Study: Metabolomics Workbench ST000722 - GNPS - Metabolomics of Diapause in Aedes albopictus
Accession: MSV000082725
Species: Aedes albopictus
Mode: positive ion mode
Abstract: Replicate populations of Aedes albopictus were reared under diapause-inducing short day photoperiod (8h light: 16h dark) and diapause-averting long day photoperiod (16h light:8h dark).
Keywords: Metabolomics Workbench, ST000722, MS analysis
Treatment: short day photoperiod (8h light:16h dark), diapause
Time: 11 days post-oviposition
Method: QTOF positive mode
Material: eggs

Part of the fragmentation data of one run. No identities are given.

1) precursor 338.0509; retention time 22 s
|peak_mz|Abund|
|:-:|:-:|
|71.0378|170|
|73.0344|55|
|88.0640|193|
|90.0597|47|
|105.0910|47|
|119.0694|48|
|141.0661|45|
|147.0650|52|
|165.0774|58|
|177.0424|988|
|179.0398|1000|
|230.0458|51|
|232.0421|97|
|283.0504|72|
|285.0474|175|
|303.2155|204|
|321.2295|169|
|338.0503|73|

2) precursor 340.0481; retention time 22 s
|peak_mz|Abund|
|:-:|:-:|
|71.0382|97|
|73.0344|53|
|88.0625|127|
|90.0620|57|
|143.0629|50|
|177.0418|332|
|179.0395|1000|
|181.0359|299|
|217.1098|67|
|220.1149|45|
|232.0412|89|
|234.0401|61|
|285.0472|98|
|287.0410|156|
|323.1667|56|
|340.0526|42|

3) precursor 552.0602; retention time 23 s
|peak_mz|Abund|
|:-:|:-:|
|112.8971|519|
|155.0690|297|
|184.0807|283|
|198.0977|126|
|210.0211|216|
|217.1152|132|
|222.9963|134|
|241.9678|232|
|241.9996|139|
|259.1206|240|
|302.7404|675|
|304.7261|104|
|320.7187|107|
|345.1494|693|
|365.1045|684|
|381.0762|836|
|417.8141|183|
|420.6588|489|
|439.1820|1000|
|453.1856|254|
|455.1828|795|
|496.9969|532|
|498.9982|433|
|517.2262|339|
|534.3003|276|
|535.1896|207|
|535.2338|552|
|535.3284|276|

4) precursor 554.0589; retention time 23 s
|peak_mz|Abund|
|:-:|:-:|
|112.8932|1000|
|114.8992|267|
|170.8583|140|
|225.9966|260|
|241.9660|332|
|243.9720|334|
|248.7727|112|
|275.0507|118|
|286.7755|241|
|292.8769|122|
|302.7464|850|
|304.7414|746|
|318.1331|127|
|320.7231|670|
|325.1038|257|
|326.0945|129|
|329.1614|194|
|381.0872|313|
|382.0926|139|
|392.7924|212|
|394.7150|283|
|436.1385|298|
|438.7895|149|
|498.9766|239|
|501.3202|319|
|518.1008|365|
|518.1671|405|
|518.1954|324|

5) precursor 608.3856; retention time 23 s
|peak_mz|Abund|
|:-:|:-:|
|112.8946|142|
|114.8923|152|
|166.9498|80|
|210.8764|60|
|244.7940|62|
|260.7635|84|
|262.7594|173|
|264.7604|114|
|270.8274|116|
|272.8361|56|
|284.8026|57|
|292.8819|83|
|294.8700|104|
|318.7247|105|
|320.7144|58|
|336.6882|74|
|338.6863|188|
|340.6894|82|
|472.5742|79|
|474.5705|74|
|476.5717|74|
|508.7581|76|
|510.5990|341|
|510.6987|76|
|510.7805|81|
|572.0753|63|
|591.3579|90|
|608.3790|1000|

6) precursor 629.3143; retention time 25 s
|peak_mz|Abund|
|:-:|:-:|
|136.9390|302|
|138.9374|111|
|234.9161|542|
|235.9177|47|
|236.9140|414|
|237.9177|32|
|332.8939|510|
|333.8987|97|
|334.8918|635|
|335.8967|99|
|430.8697|91|
|432.8692|231|
|433.8690|35|
|528.8500|122|
|529.8535|42|
|530.8480|711|
|531.8503|188|
|629.3141|1000|

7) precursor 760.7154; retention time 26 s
|peak_mz|Abund|
|:-:|:-:|
|136.9397|90|
|234.9153|243|
|236.9136|95|
|286.8030|82|
|292.8780|146|
|294.8687|83|
|308.8492|234|
|310.8468|153|
|316.9207|148|
|332.8928|228|
|334.8919|146|
|368.8625|90|
|406.8203|84|
|466.7826|224|
|482.7531|130|
|488.8334|72|
|490.8273|71|
|496.9009|87|
|504.7955|99|
|564.7620|385|
|564.8177|141|
|564.8751|86|
|580.7361|233|
|602.7833|110|
|662.7477|193|
|662.7832|135|
|700.7560|123|
|760.7242|1000|

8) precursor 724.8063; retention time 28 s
|peak_mz|Abund|
|:-:|:-:|
|136.9396|160|
|234.9167|592|
|332.8952|1000|
|430.8692|335|
|528.8486|829|
|626.8259|996|
|724.8012|648|

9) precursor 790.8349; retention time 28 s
|peak_mz|Abund|
|:-:|:-:|
|136.9389|65|
|218.9450|80|
|234.9163|184|
|300.9429|25|
|316.9192|349|
|332.8940|252|
|398.9233|66|
|398.9919|62|
|414.8992|205|
|430.8673|33|
|436.9424|32|
|496.9018|250|
|496.9496|30|
|512.8751|252|
|528.8490|49|
|594.8781|431|
|605.5494|32|
|610.8510|348|
|626.8235|38|
|632.8971|31|
|632.9194|21|
|692.8557|231|
|692.9344|31|
|692.9834|20|
|730.8453|18|
|730.8841|57|
|790.8265|1000|

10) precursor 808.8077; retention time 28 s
|peak_mz|Abund|
|:-:|:-:|
|136.9392|55|
|176.8744|44|
|234.9170|199|
|236.9143|66|
|316.9208|137|
|318.9211|93|
|332.8941|325|
|334.8928|199|
|356.8574|86|
|414.8964|88|
|416.8975|120|
|430.8833|35|
|432.8723|35|
|454.8319|48|
|512.8755|115|
|514.8741|303|
|528.8464|176|
|530.8456|171|
|552.8246|66|
|610.8586|166|
|612.8524|554|
|626.8282|118|
|628.8201|274|
|710.8242|233|
|710.9610|42|
|748.7560|162|
|748.7823|54|
|808.8017|1000|

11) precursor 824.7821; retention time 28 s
|peak_mz|Abund|
|:-:|:-:|
|136.9416|58|
|176.8721|78|
|234.9180|241|
|236.9121|103|
|332.8930|424|
|334.8916|325|
|372.8285|88|
|430.8703|159|
|432.8723|144|
|470.8023|115|
|528.8510|275|
|530.8466|552|
|542.8993|42|
|568.7710|42|
|568.7881|56|
|626.8207|207|
|628.8245|901|
|666.7687|110|
|724.8039|38|
|726.7900|88|
|726.8177|139|
|764.7391|423|
|794.7861|53|
|824.7776|1000|

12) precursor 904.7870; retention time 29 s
|peak_mz|Abund|
|:-:|:-:|
|136.9436|44|
|234.9139|145|
|316.9197|213|
|332.8941|339|
|414.8911|140|
|414.9160|44|
|430.8741|131|
|512.8729|388|
|528.8333|60|
|528.8559|191|
|550.8585|38|
|610.7991|47|
|610.8503|310|
|610.8829|82|
|610.9111|34|
|626.7945|113|
|626.8377|129|
|708.7546|60|
|708.8264|312|
|708.9645|126|
|724.7889|77|
|806.7160|62|
|806.8136|378|
|806.9648|65|
|807.0581|46|
|844.6356|32|
|844.7555|138|
|904.7771|1000|

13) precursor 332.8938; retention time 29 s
|peak_mz|Abund|
|:-:|:-:|
|136.9398|1000|
|234.9175|794|
|332.8956|334|

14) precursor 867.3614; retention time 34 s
|peak_mz|Abund|
|:-:|:-:|
|425.1365|423|
|453.1679|198|
|481.1891|1000|
|867.3618|402|

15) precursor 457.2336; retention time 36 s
|peak_mz|Abund|
|:-:|:-:|
|59.0623|17|
|71.0618|205|
|119.0836|16|
|139.0146|22|
|153.0340|11|
|180.0542|18|
|299.2404|13|
|327.1229|29|
|375.1721|32|
|383.0104|56|
|383.1459|10|
|397.1039|13|
|399.1611|11|
|415.2019|14|
|421.3387|8|
|422.2996|19|
|429.1987|14|
|439.2837|11|
|440.2522|34|
|455.7314|14|
|457.2297|1000|

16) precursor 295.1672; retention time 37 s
|peak_mz|Abund|
|:-:|:-:|
|57.0724|50|
|91.0570|40|
|93.0694|32|
|119.0882|79|
|121.1011|114|
|123.0762|28|
|125.1004|37|
|136.9391|131|
|137.1004|29|
|147.1141|40|
|149.0230|653|
|149.0433|46|
|151.1130|41|
|161.1011|42|
|193.1222|46|
|203.0759|47|
|205.0811|69|
|212.8470|85|
|221.0792|62|
|221.1149|49|
|231.2092|50|
|235.0522|51|
|237.1428|96|
|259.2295|53|
|277.1487|336|
|277.2162|257|
|277.2364|28|
|295.1681|1000|

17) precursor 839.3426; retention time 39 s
|peak_mz|Abund|
|:-:|:-:|
|425.1367|312|
|453.1674|1000|
|839.3418|242|

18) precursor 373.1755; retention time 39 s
|peak_mz|Abund|
|:-:|:-:|
|59.0619|639|
|237.1120|34|
|291.0635|30|
|356.1104|44|
|356.2025|32|
|357.2146|255|
|358.2234|28|
|373.1769|1000|

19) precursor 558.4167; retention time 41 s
|peak_mz|Abund|
|:-:|:-:|
|59.0507|17|
|102.1300|16|
|117.0899|41|
|143.1176|56|
|144.1149|41|
|144.1310|22|
|159.1325|9|
|175.1322|82|
|217.1871|8|
|233.1785|29|
|244.2264|9|
|291.2194|21|
|298.1274|9|
|317.1071|10|
|444.9953|9|
|475.0140|32|
|498.2057|12|
|523.2469|28|
|523.3057|9|
|523.3438|42|
|541.3284|40|
|541.3767|9|
|541.3990|190|
|558.4197|1000|

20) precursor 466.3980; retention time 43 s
|peak_mz|Abund|
|:-:|:-:|
|59.0643|6|
|184.0710|79|
|226.2140|38|
|241.1942|115|
|253.2657|32|
|413.2356|12|
|448.3046|9|
|466.4023|1000|

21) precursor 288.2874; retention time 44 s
|peak_mz|Abund|
|:-:|:-:|
|81.0719|19|
|84.0828|15|
|95.0875|20|
|97.1031|19|
|119.0828|15|
|123.1165|14|
|127.1102|21|
|135.1202|20|
|137.1292|15|
|147.1228|13|
|149.0567|27|
|193.1601|15|
|197.1538|15|
|207.2132|26|
|214.2511|28|
|217.1895|50|
|221.1540|16|
|225.2248|15|
|235.2065|85|
|253.1767|15|
|253.2169|332|
|271.1789|24|
|271.2303|139|
|271.2646|21|
|288.2888|1000|

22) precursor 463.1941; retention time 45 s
|peak_mz|Abund|
|:-:|:-:|
|59.0631|318|
|88.1131|73|
|147.1178|38|
|387.1862|122|
|419.2944|127|
|428.3030|32|
|430.1013|97|
|463.1960|1000|

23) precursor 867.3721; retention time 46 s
|peak_mz|Abund|
|:-:|:-:|
|453.1684|1000|
|867.3813|447|

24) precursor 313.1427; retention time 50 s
|peak_mz|Abund|
|:-:|:-:|
|65.0406|40|
|91.0548|813|
|149.0227|1000|
|205.0862|306|
|239.0635|57|
|267.2088|56|
|295.2219|46|
|296.2281|58|
|313.1456|694|

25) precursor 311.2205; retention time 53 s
|peak_mz|Abund|
|:-:|:-:|
|57.0731|126|
|105.0725|228|
|123.0834|123|
|135.0451|97|
|135.0533|129|
|135.1148|65|
|159.1154|140|
|161.0968|775|
|168.0639|216|
|175.1090|294|
|220.1330|82|
|221.1140|702|
|223.1151|160|
|233.1924|170|
|265.1626|452|
|267.2328|363|
|283.1696|374|
|293.1065|190|
|293.1735|380|
|293.2470|761|
|294.1869|1000|
|311.2172|714|

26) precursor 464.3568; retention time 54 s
|peak_mz|Abund|
|:-:|:-:|
|88.1143|74|
|89.0551|111|
|133.0833|362|
|135.1173|319|
|149.0353|48|
|149.1352|144|
|191.1738|542|
|195.1259|329|
|221.1257|233|
|239.1524|1000|
|353.2023|74|
|375.3247|684|
|382.1064|307|
|382.1299|77|
|429.2715|162|
|447.1971|497|

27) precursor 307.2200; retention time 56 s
|peak_mz|Abund|
|:-:|:-:|
|59.0584|8|
|106.0669|20|
|117.0757|9|
|134.0959|135|
|147.1148|10|
|178.0562|31|
|214.1647|8|
|236.1325|21|
|251.1557|9|
|261.1396|18|
|277.1712|80|
|289.2144|9|
|291.1915|7|
|292.1892|56|
|307.2165|1000|

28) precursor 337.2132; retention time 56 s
|peak_mz|Abund|
|:-:|:-:|
|59.0625|1000|
|279.0876|72|
|337.2134|942|

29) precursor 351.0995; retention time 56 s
|peak_mz|Abund|
|:-:|:-:|
|59.0592|5|
|74.0993|8|
|113.0600|5|
|123.0730|8|
|125.0931|13|
|127.0830|5|
|177.1301|9|
|207.1366|7|
|287.2279|28|
|310.2405|13|
|333.1577|13|
|333.2401|13|
|333.3183|53|
|333.3409|28|
|334.0768|17|
|351.1007|1000|

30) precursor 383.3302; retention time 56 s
|peak_mz|Abund|
|:-:|:-:|
|59.0590|17|
|79.0520|7|
|81.0702|24|
|135.1145|15|
|139.0732|8|
|183.1129|14|
|263.1322|54|
|279.0806|36|
|301.1403|180|
|301.2116|7|
|309.1049|10|
|319.1583|10|
|322.9986|8|
|323.0587|27|
|323.0753|13|
|323.1606|25|
|365.2987|8|
|365.3365|21|
|366.2678|8|
|383.3300|1000|
